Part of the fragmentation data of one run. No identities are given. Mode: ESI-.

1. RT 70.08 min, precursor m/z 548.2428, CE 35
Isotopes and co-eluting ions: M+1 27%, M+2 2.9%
peak_list:
  308.2401: 100
  254.1389: 79
  307.1050: 73
  290.1021: 69
  306.1113: 69
  289.0491: 53
  288.0609: 52
  255.1549: 41
  515.4728: 39
  506.2964: 33
  531.3477: 28
  532.3894: 25
  514.4102: 23
  516.3869: 22
  256.1783: 21
  454.3673: 20
  470.3027: 18
  505.2378: 16
  272.2057: 16
  453.4491: 14
  498.2177: 14
  384.3104: 13
  342.1146: 12
  383.2037: 11
  452.7331: 11
  472.2549: 11
  348.2866: 10
  210.1190: 10
  316.3694: 9
  471.3504: 9
  497.2913: 9
  273.1777: 8
  340.2505: 8
  349.2480: 7
  178.9577: 7
  403.4695: 7

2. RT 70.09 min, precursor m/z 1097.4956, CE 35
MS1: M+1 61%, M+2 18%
peak_list:
  919.2699: 100
  584.1490: 70
  548.3000: 63
  791.0895: 56
  811.8239: 56
  1055.4612: 53
  794.3773: 43
  857.6083: 37
  1033.2919: 35
  910.5767: 25

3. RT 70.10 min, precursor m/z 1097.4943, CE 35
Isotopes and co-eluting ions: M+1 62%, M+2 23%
peak_list:
  1083.6868: 100

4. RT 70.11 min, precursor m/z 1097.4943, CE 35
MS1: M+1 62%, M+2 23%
peak_list:
  856.5354: 100
  819.7650: 71
  500.4233: 58
  1054.6753: 56
  1010.8047: 34
  976.6136: 28
  791.5649: 27
  727.4487: 24
  812.8792: 23
  793.8959: 21
  369.2565: 18
  969.2871: 17
  756.3666: 15
  504.2481: 13
  548.6829: 11
  1080.9199: 11
  738.2342: 10
  562.3539: 7

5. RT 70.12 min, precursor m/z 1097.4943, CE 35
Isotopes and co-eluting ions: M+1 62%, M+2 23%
peak_list:
  1081.4526: 100
  1055.6074: 94
  937.4231: 92
  715.3359: 64
  638.7881: 62
  978.7727: 54
  969.0066: 50
  810.3982: 21
  743.6907: 19
  306.2275: 19
  504.7653: 16

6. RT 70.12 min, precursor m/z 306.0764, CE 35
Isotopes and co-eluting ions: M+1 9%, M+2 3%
peak_list:
  272.0765: 100
  254.0989: 95
  288.0607: 67
  159.9414: 11
  177.0683: 10
  179.0544: 9
  143.0353: 8
  127.9192: 8
  210.1536: 5

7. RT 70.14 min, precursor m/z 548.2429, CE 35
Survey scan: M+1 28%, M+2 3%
peak_list:
  306.0555: 100
  288.1901: 60
  254.1013: 47
  504.2987: 15
  514.2873: 13
  470.3385: 10
  272.1447: 9
  452.3858: 9
  496.2921: 7
  340.1645: 7
  179.0146: 6
  210.0557: 5
  530.2867: 5

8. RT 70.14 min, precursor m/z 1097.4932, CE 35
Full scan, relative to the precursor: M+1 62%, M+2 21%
peak_list:
  1038.2225: 100
  812.0096: 76
  717.3668: 72
  838.4025: 59
  812.6775: 53
  855.4126: 45
  1054.8757: 34
  1010.3679: 32
  581.0662: 30

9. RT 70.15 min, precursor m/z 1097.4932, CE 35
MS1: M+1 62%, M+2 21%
peak_list:
  550.0862: 100
  531.2023: 68
  907.3705: 59
  849.6210: 52
  857.7982: 52
  324.2002: 45
  901.6387: 40
  792.3361: 39
  770.7113: 38
  514.3859: 37
  969.2960: 36
  860.6014: 31
  587.4570: 31
  903.6305: 28
  812.8661: 20
  1037.5022: 18
  708.5635: 18
  663.3849: 18
  1054.5496: 14
  902.9375: 13
  838.4259: 12

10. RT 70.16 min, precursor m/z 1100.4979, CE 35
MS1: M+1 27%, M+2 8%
peak_list:
  1068.3296: 100
  858.4865: 98
  1056.8232: 93

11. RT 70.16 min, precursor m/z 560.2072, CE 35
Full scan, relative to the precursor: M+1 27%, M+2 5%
peak_list:
  542.2078: 100
  516.2365: 68
  482.3207: 43
  498.3652: 26
  390.1472: 19
  407.1812: 11
  438.4340: 11
  526.2191: 8
  464.2629: 6
  395.4202: 5
  508.2368: 4
  372.4194: 4
  381.1626: 4

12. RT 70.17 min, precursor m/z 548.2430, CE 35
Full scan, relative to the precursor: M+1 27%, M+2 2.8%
peak_list:
  306.0426: 100
  288.1052: 61
  254.1365: 49
  504.3439: 18
  514.2858: 12
  470.2901: 11
  452.2743: 11
  272.2238: 10
  340.2010: 8
  210.0231: 8
  530.2816: 8
  496.1492: 4

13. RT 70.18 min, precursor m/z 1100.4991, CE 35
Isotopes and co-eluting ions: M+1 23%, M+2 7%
peak_list:
  793.1030: 100
  1068.0994: 77
  994.4655: 55
  1037.9738: 50
  1040.5895: 46
  586.6301: 43
  792.2074: 40
  390.1810: 17
  1082.6205: 17
  1056.7688: 17
  839.4487: 16

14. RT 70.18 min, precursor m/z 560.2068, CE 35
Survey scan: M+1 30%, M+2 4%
peak_list:
  542.2832: 100
  516.2838: 64
  482.4069: 27
  498.3670: 23
  390.4019: 13
  438.3553: 10
  508.3257: 6
  526.2510: 6
  464.2736: 6
  356.2740: 6
  381.2591: 4

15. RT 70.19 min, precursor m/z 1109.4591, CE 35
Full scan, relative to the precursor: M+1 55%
peak_list:
  751.3721: 100
  771.6206: 65
  858.4019: 63
  1065.7837: 25
  689.8048: 25
  774.3756: 23

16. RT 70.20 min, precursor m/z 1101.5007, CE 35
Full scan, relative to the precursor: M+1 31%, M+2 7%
peak_list:
  1082.9531: 100
  1071.0237: 88
  727.1559: 81
  1065.0308: 22
  799.0092: 22
  629.3637: 20
  1047.5162: 17
  905.2944: 15
  995.4474: 13
  919.3079: 10
  675.4857: 7
  472.1682: 6

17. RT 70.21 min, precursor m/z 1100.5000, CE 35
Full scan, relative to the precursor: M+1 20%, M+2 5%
peak_list:
  1070.7244: 100
  1009.7063: 66
  453.5385: 62
  719.3027: 57
  404.2436: 36
  536.2797: 28

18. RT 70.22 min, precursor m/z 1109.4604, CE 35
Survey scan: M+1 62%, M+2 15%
peak_list:
  980.5276: 100
  1090.5227: 62
  979.6211: 32
  554.9975: 31
  1091.1301: 21

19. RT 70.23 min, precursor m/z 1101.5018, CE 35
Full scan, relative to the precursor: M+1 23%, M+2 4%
peak_list:
  1083.1698: 100
  794.8295: 57
  999.2983: 38
  727.1873: 31
  531.0631: 25
  780.9066: 25
  925.3884: 12
  1071.1742: 11

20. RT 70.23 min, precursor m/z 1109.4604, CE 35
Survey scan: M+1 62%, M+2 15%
peak_list:
  540.2940: 100
  838.2023: 82
  1090.8872: 77
  570.3247: 62
  1091.4912: 52
  1038.2986: 30
  592.1074: 17
  597.6251: 17
  774.1381: 11

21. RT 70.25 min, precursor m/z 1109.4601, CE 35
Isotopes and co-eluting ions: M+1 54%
peak_list:
  801.3550: 100
  870.5780: 78
  540.0911: 74
  802.8698: 57
  815.3164: 54
  853.2786: 51
  1046.1128: 49
  763.0087: 37
  1065.4459: 21
  1091.9531: 18
  648.1566: 13

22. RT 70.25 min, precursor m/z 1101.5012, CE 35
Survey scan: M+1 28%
peak_list:
  873.5065: 100
  897.5707: 76
  1071.5314: 38
  1083.8062: 29
  603.1444: 28

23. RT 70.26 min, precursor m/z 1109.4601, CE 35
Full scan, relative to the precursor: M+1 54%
peak_list:
  1066.6340: 100
  875.9932: 68
  803.3237: 56
  1091.8175: 43
  632.3895: 18

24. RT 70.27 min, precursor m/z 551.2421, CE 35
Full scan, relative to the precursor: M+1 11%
peak_list:
  309.0841: 100
  308.1532: 95
  507.2603: 60
  291.1615: 58
  290.0615: 57
  254.1166: 35
  307.2209: 30
  515.3219: 30
  533.4030: 25
  306.1755: 24
  289.0633: 23
  517.3086: 21
  455.4283: 21
  255.1407: 19
  343.1248: 18
  288.0779: 16
  256.1516: 15
  497.2685: 13
  471.4777: 13
  385.6707: 12
  422.0187: 12
  316.0798: 12
  192.1582: 8
  257.0034: 8
  341.3943: 7
  211.0725: 7
  179.0192: 6
  383.2151: 6
  473.3921: 6
  454.1507: 6
  453.3977: 5
  388.7582: 5
  295.2685: 5
  278.1543: 5
  370.2574: 5
  339.3199: 5

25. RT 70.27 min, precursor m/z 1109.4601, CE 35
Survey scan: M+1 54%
peak_list:
  987.5142: 100
  964.5800: 37
  804.2677: 32
  737.2662: 28
  1066.4441: 20
  1047.0253: 17
  1067.7566: 10
  842.7675: 8

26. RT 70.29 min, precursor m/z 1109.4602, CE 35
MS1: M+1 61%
peak_list:
  1047.7678: 100
  981.7681: 36
  538.3514: 15
  718.2114: 10

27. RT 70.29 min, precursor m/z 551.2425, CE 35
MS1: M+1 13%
peak_list:
  308.1212: 100
  309.1199: 45
  290.0720: 41
  254.0071: 32
  291.1700: 29
  533.1584: 27
  255.1047: 26
  507.2584: 23
  515.3873: 14
  307.1940: 13
  256.1855: 13
  306.0424: 11
  289.1141: 9
  455.3791: 9
  497.4340: 9
  369.2194: 8
  179.0352: 7
  516.5767: 7
  471.1361: 7
  472.5504: 7
  257.2177: 6
  295.9117: 5
  273.1849: 4
  517.3841: 4
  384.2620: 4
  274.0702: 4
  180.0334: 4

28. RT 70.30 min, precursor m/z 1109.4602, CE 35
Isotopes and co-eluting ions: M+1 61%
peak_list:
  1067.3334: 100
  959.3687: 56
  804.5353: 19
  838.0941: 15
  801.4152: 14

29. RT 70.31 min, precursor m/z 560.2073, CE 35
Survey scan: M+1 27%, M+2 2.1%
peak_list:
  543.3032: 100
  542.2078: 63
  517.3080: 62
  516.3392: 44
  483.3467: 35
  482.3189: 30
  499.3305: 20
  498.3123: 16
  526.3981: 9
  390.3434: 8
  465.3629: 8
  391.3525: 8
  527.3255: 7
  464.3369: 6
  509.2208: 4
  472.2046: 4
  441.4070: 4
  438.4738: 4
  439.3670: 4

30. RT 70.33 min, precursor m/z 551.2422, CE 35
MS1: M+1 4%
peak_list:
  308.1762: 100
  309.1874: 70
  290.0609: 56
  254.1729: 45
  507.2281: 37
  255.1567: 26
  517.2560: 25
  515.4152: 24
  288.1384: 22
  291.1122: 22
  307.0551: 18
  272.2443: 18
  471.3599: 17
  533.2918: 15
  306.1215: 15
  497.3755: 13
  289.0933: 13
  453.2850: 11
  256.1243: 11
  348.2162: 10
  316.2722: 9
  179.1501: 9
  193.0972: 8
  273.2481: 8
  386.2463: 7
  343.2372: 7
  532.6341: 7
  455.3912: 7
  499.2086: 7
  385.2627: 7
  349.4230: 6
  209.9768: 6
  171.0520: 5
  473.3909: 5
  516.4823: 5
  456.4828: 4

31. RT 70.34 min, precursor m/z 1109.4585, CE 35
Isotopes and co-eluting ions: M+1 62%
peak_list:
  708.4829: 100
  1049.5571: 90
  804.6283: 87
  1079.2340: 87
  853.4022: 66
  1067.5366: 61
  946.1627: 57
  1032.9661: 52
  965.5381: 52
  920.6483: 38
  399.4085: 35
  869.5112: 26
  607.9873: 23
  625.5127: 21
  929.7272: 19

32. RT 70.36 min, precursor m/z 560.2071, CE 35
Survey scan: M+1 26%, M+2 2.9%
peak_list:
  543.1909: 100
  542.2015: 80
  517.3580: 57
  516.2448: 45
  483.3760: 35
  482.2798: 26
  499.3740: 24
  498.3172: 15
  391.3336: 10
  526.2486: 10
  465.3183: 8
  439.3075: 8
  390.2104: 8
  408.3624: 7
  527.2722: 7
  438.3306: 6
  508.2972: 6
  473.3488: 5
  441.2446: 5
  356.2871: 5
  464.3245: 4

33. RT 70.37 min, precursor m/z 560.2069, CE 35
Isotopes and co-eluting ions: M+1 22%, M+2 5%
peak_list:
  543.2646: 100
  542.2299: 68
  517.3235: 58
  516.2601: 45
  483.3349: 36
  482.3293: 26
  499.3344: 20
  390.2122: 14
  498.2551: 13
  526.3334: 11
  439.3065: 9
  527.2938: 8
  465.3719: 7
  509.2377: 6
  391.2997: 6
  382.3171: 6
  407.4040: 5
  473.2853: 5
  508.2401: 5
  364.3346: 5
  464.3889: 4

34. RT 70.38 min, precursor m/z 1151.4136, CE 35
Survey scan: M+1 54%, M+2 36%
peak_list:
  359.1443: 100
  601.1396: 90
  909.1648: 52
  360.1152: 43
  602.1541: 30
  907.9528: 23
  1132.5767: 16
  667.0000: 11
  430.4258: 7
  853.7289: 7
  1021.5791: 6
  459.5437: 5
  596.9624: 5

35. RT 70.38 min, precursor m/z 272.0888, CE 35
peak_list:
  254.1058: 100
  179.0828: 27
  143.0153: 22
  127.9804: 19
  210.0921: 15

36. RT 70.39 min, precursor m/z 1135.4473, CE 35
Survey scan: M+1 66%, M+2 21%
peak_list:
  893.2732: 100
  651.3116: 45
  858.9156: 15
  1099.2820: 15
  1117.4636: 12
  849.5242: 12
  885.3805: 10
  1116.4758: 9
  698.4632: 7
  633.3899: 7
  344.2062: 6
  828.3506: 6
  540.3164: 5
  703.1948: 5
  1106.3695: 5
  1073.3130: 4

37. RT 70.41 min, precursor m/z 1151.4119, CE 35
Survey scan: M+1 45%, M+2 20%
peak_list:
  601.1310: 100
  359.1215: 57
  602.2820: 52
  360.0630: 43
  908.3130: 19
  1133.3394: 19
  909.2260: 19
  667.1766: 19
  889.7491: 17
  891.1700: 12
  1107.3392: 10
  508.1981: 9
  447.3135: 8
  1091.2430: 8
  854.5612: 8
  603.4598: 7
  1021.1670: 7
  873.4554: 6
  604.5195: 6
  780.2606: 6
  1089.3635: 6
  386.0082: 5
  861.8297: 4

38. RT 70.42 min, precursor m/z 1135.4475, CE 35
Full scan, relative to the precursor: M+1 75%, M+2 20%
peak_list:
  893.2849: 100
  651.3216: 71
  633.2549: 34
  849.3955: 19
  1091.7655: 17
  953.6495: 15
  604.3989: 14
  1073.3020: 13
  1091.1497: 13
  841.7834: 11
  794.6110: 9
  713.1723: 9
  865.3289: 9
  875.3323: 9
  935.2827: 9
  522.3079: 8
  893.9138: 7
  324.3788: 7
  584.2521: 7
  534.1490: 7
  1063.4232: 7
  988.5715: 7
  659.0398: 4
  586.4746: 4
  615.4797: 4

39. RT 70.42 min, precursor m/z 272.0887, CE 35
peak_list:
  254.1519: 100
  143.0100: 21
  179.0797: 20
  128.0232: 17
  210.0654: 12

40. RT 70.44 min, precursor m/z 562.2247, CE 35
peak_list:
  544.2473: 100
  510.4200: 15
  518.3509: 14
  528.2881: 13
  269.1849: 6
  500.3129: 5
  484.3469: 5

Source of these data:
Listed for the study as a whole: Petroselinum crispum, blank sample
Acquired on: LTQ-FT (Thermo Fisher Scientific)
Sample: tissue: root; organism: Petroselinum crispum; treatment: cultivation shelf grown; cultivar: Paramount
Study: LC-MS analysis of parsley
Accession: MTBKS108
